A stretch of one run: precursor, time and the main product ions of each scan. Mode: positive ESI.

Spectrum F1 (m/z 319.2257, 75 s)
157.0827   100%
183.1005   76%
152.9574   15%
109.0729   14%
205.0856   14%
133.0595   13%
153.0834   13%
215.0565   13%
231.1212   12%
284.1962   12%
183.1260   12%
207.0952   12%
137.0176   12%
185.0577   12%
217.0557   12%
252.1088   12%
195.1013   11%
270.1023   11%

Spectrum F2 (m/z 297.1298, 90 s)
183.0986   100%
184.1020   21%
165.0890   13%
197.0614   7%
160.1242   7%
129.0396   6%
139.1203   6%
178.9150   6%
199.0790   6%
226.1541   6%
168.0889   6%
297.1339   6%
212.0808   6%
107.8655   5%
185.0603   5%
130.0331   5%
236.0441   5%
181.0838   5%

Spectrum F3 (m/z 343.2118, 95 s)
183.0993   100%
184.0990   17%
181.0814   17%
105.0321   12%
197.0642   9%
106.0415   9%
183.0398   8%
139.0617   8%
152.0610   8%
167.8183   8%
173.0619   7%
100.9323   7%
153.0508   7%
163.0711   7%
233.0810   7%
132.8806   6%
134.1420   6%
175.9803   6%

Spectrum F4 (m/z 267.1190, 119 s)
231.1393   100%
265.1419   95%
249.1534   66%
178.9923   64%
233.1783   59%
198.0648   56%
199.0258   54%
247.0482   54%
152.0758   52%
221.1231   51%
249.1874   49%
217.0820   48%
138.9797   47%
191.1774   47%
177.0529   46%
181.0464   46%
97.9699   45%
102.8754   44%

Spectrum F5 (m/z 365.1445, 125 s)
243.1043   100%
183.1020   92%
97.0471   88%
348.1368   83%
207.0580   82%
149.0768   78%
254.1397   78%
343.0578   77%
229.0340   75%
181.0947   71%
322.1330   69%
137.0618   68%
114.0905   66%
154.8320   66%
297.2825   66%
215.0390   65%
223.1086   65%
331.1928   65%

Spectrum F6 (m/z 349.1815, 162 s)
349.1830   100%
185.0806   86%
153.0546   77%
154.0624   51%
139.0385   50%
125.0587   37%
170.0561   24%
110.0356   16%
155.0358   15%
111.0448   13%
127.0378   12%
186.0838   10%
187.0878   9%
167.0723   9%
181.0893   9%
169.0518   8%
109.0259   8%
255.2281   7%

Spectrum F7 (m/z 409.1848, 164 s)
409.1830   100%
209.0764   34%
187.0347   26%
276.1443   21%
241.1433   20%
407.2135   19%
91.0525   18%
145.1076   18%
153.0065   18%
295.1674   18%
278.1587   17%
79.8942   16%
123.0841   16%
132.0567   16%
140.0106   16%
189.0826   16%
117.0725   16%
235.1281   16%

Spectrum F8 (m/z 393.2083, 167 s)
393.2099   100%
151.0406   12%
189.1207   7%
391.2318   6%
356.2226   6%
169.9915   6%
193.0787   6%
219.1119   6%
227.0700   6%
221.0827   6%
147.0392   6%
249.0710   6%
253.1052   6%
291.1092   6%
119.0515   5%
130.0943   5%
167.0622   5%
209.0843   5%

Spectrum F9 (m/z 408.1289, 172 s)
124.0390   100%
278.1606   57%
125.0428   33%
106.0286   31%
136.0635   30%
260.1613   29%
109.0265   28%
267.1346   25%
167.1235   18%
223.0925   18%
187.0701   17%
149.0629   16%
241.0807   16%
125.0059   15%
123.0307   15%
164.0582   15%
217.0760   15%
237.0638   15%

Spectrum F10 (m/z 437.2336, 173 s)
437.2359   100%
209.0799   20%
167.0703   17%
267.1588   16%
202.1517   15%
391.1768   14%
181.0578   14%
253.1446   14%
287.0505   14%
251.1254   14%
137.0611   12%
179.0331   10%
117.0854   10%
149.0648   10%
216.1162   10%
161.0667   9%
205.9463   9%
112.0164   9%

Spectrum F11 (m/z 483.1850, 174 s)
483.1842   100%
481.2585   78%
283.1530   55%
281.1349   48%
137.0556   44%
265.0877   31%
265.1360   27%
239.1248   26%
297.1692   21%
225.1013   19%
285.1141   18%
267.1261   17%
297.1285   17%
253.0884   15%
323.1541   15%
165.0545   14%
177.0079   14%
337.1538   14%

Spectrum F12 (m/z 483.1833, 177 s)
483.1843   100%
481.2614   89%
137.0597   30%
283.1520   22%
281.1338   14%
265.0828   12%
285.1180   12%
149.0601   10%
298.1081   10%
165.0721   10%
267.1581   9%
161.0591   9%
239.1216   9%
267.1264   9%
481.2057   9%
254.0882   8%
303.0855   8%
213.0550   8%

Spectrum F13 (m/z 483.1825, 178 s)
481.2624   100%
483.1826   93%
137.0585   35%
122.0371   21%
265.0894   19%
285.1095   18%
194.0753   17%
298.1162   15%
267.1013   12%
225.1047   11%
239.1226   11%
221.0596   11%
184.0743   10%
282.0902   10%
222.0656   10%
267.1563   10%
303.0975   9%
297.1100   9%

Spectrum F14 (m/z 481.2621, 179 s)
481.2629   100%
137.0593   17%
122.0383   8%
265.0846   5%
267.1551   4%
194.0710   4%
221.0613   4%
283.1478   4%
138.0597   4%
222.0675   4%
165.0740   3%
237.0933   3%
181.0685   3%
266.0920   3%
267.0970   3%
285.1124   3%
147.0452   3%
315.1321   3%

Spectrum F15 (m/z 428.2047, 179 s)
184.0721   100%
125.0008   37%
227.1263   21%
98.9863   16%
171.1072   16%
257.1407   15%
105.0670   14%
185.0776   13%
154.0831   12%
166.0611   11%
428.2063   11%
151.1086   11%
410.2096   11%
371.7181   10%
231.0998   10%
266.8050   10%
161.0994   10%
215.0758   10%

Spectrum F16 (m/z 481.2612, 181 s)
481.2633   100%
137.0593   35%
267.1548   26%
265.0858   23%
297.1130   13%
237.0893   12%
281.0794   11%
122.0350   10%
253.0907   10%
285.1096   10%
155.0820   9%
279.1186   9%
163.0733   8%
283.1519   8%
151.0480   8%
249.0936   8%
123.0425   7%
193.0635   7%

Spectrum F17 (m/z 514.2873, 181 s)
267.1570   100%
268.1609   33%
271.1162   26%
181.0495   11%
265.1379   11%
229.1567   10%
257.1333   10%
209.1182   7%
281.1357   7%
159.0717   6%
325.1090   6%
270.1708   5%
269.1292   5%
263.0799   5%
204.1157   5%
151.0794   5%
212.1503   5%
269.1744   5%

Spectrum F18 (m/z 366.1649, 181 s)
234.1246   100%
150.0675   28%
157.0219   21%
123.0806   20%
209.1346   20%
237.1544   19%
262.1487   19%
158.0952   19%
202.0906   19%
349.1763   19%
170.0979   18%
118.9409   18%
287.9392   18%
154.0758   17%
159.0492   17%
272.1320   17%
102.9944   16%
107.0493   16%

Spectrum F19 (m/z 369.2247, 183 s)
369.2219   100%
367.2068   29%
367.1803   27%
211.0982   19%
351.2173   16%
197.0729   16%
207.1019   15%
213.0326   15%
351.1792   15%
270.1314   13%
263.0618   13%
354.1540   13%
239.0812   12%
352.2108   12%
218.0908   12%
225.1035   12%
249.1003   12%
177.0861   12%

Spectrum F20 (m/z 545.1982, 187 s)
545.2041   100%
267.1560   32%
181.0503   23%
283.1524   23%
319.1425   17%
151.0356   17%
265.1153   16%
185.0876   15%
301.1581   15%
310.1276   14%
154.1204   14%
307.1490   14%
321.1293   13%
543.3104   12%
193.0516   12%
336.0744   12%
321.1589   11%
251.1233   11%

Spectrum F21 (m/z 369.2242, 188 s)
369.2224   100%
367.2052   74%
351.2060   30%
367.1711   26%
196.1305   14%
163.0920   14%
279.1654   14%
218.1311   14%
263.0666   13%
269.0806   13%
135.0834   13%
147.9843   12%
161.0593   12%
88.0720   12%
191.0731   12%
221.0612   12%
47.0668   12%
108.0826   12%

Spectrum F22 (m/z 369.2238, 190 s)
218.1275   100%
236.1417   87%
369.2247   72%
148.0506   55%
367.2080   48%
149.0565   45%
136.0502   39%
120.0555   19%
219.1329   14%
351.2071   14%
237.1403   14%
162.0640   10%
175.0783   9%
349.2017   9%
107.1275   9%
165.0556   8%
208.0664   7%
122.0719   7%

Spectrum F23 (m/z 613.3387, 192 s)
613.3397   100%
181.0484   37%
369.2232   30%
267.1572   28%
367.1708   20%
268.1606   15%
151.0384   13%
353.2190   11%
281.0703   11%
367.2098   11%
343.1030   10%
351.2147   10%
355.2003   9%
167.0720   9%
339.1751   9%
325.0944   8%
153.0605   8%
351.1442   8%

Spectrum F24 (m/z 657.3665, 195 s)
657.3668   100%
181.0486   40%
151.0385   23%
167.0668   18%
187.0785   15%
220.1072   15%
182.0528   14%
411.2014   13%
163.0723   13%
211.0694   13%
209.0764   12%
267.1539   12%
353.1854   11%
340.1493   11%
611.3257   11%
297.1081   10%
315.1386   10%
205.0622   10%

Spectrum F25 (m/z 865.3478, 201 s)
603.2036   100%
285.1304   40%
604.2076   29%
605.2034   8%
286.1336   5%
440.1457   4%
291.1209   4%
441.1564   4%
185.0388   4%
283.1546   3%
287.1024   3%
181.0479   3%
365.1993   3%
177.0887   3%
193.1109   3%
288.0641   3%
399.1219   3%
341.1394   3%

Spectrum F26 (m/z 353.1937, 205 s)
353.1937   100%
351.1796   70%
351.2124   40%
218.1265   19%
236.0900   16%
149.0552   16%
335.1755   15%
266.1138   13%
61.9395   12%
190.1257   11%
196.0634   11%
210.1509   11%
105.0854   11%
104.0687   10%
195.2401   10%
161.0580   10%
154.1290   10%
173.0883   10%

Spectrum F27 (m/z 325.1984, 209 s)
325.2001   100%
323.1834   19%
136.0764   11%
97.9738   10%
305.1364   10%
323.1388   10%
157.1115   9%
182.0698   8%
149.0939   8%
173.1011   8%
141.1138   8%
187.1244   8%
79.9564   7%
138.0248   7%
301.0550   7%
153.0654   7%
306.2024   7%
107.9522   7%

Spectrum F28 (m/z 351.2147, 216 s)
351.2149   100%
349.2023   13%
251.1220   12%
333.2043   11%
291.1194   8%
117.0720   8%
263.1616   7%
349.1668   7%
277.9887   6%
293.1794   6%
135.0836   5%
178.2321   5%
333.2442   5%
91.0550   5%
136.1182   5%
144.0938   5%
134.9353   5%
241.0869   5%

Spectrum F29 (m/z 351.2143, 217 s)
351.2133   100%
333.2013   19%
349.1933   18%
235.0944   13%
251.1200   13%
204.1044   10%
131.0485   9%
263.1633   8%
293.1722   8%
277.0995   8%
145.0994   7%
335.1775   6%
335.2299   6%
95.0824   6%
138.9982   6%
333.1630   6%
110.0551   6%
166.0583   6%

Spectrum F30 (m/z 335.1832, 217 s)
335.1843   100%
333.1640   18%
137.0601   17%
153.0752   14%
333.1358   13%
195.1021   13%
250.1264   13%
122.0928   12%
200.1185   12%
186.0812   12%
145.1075   12%
150.0934   12%
105.0688   11%
118.0584   11%
153.0038   11%
165.0652   11%
165.1090   11%
167.0514   11%

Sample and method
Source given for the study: Homo sapiens
MS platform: maXis
Study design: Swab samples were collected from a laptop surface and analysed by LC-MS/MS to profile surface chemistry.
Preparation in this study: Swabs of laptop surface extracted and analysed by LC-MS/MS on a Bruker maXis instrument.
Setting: laptop surface
Material: laptop surface swab
Data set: laptop v3
Accession: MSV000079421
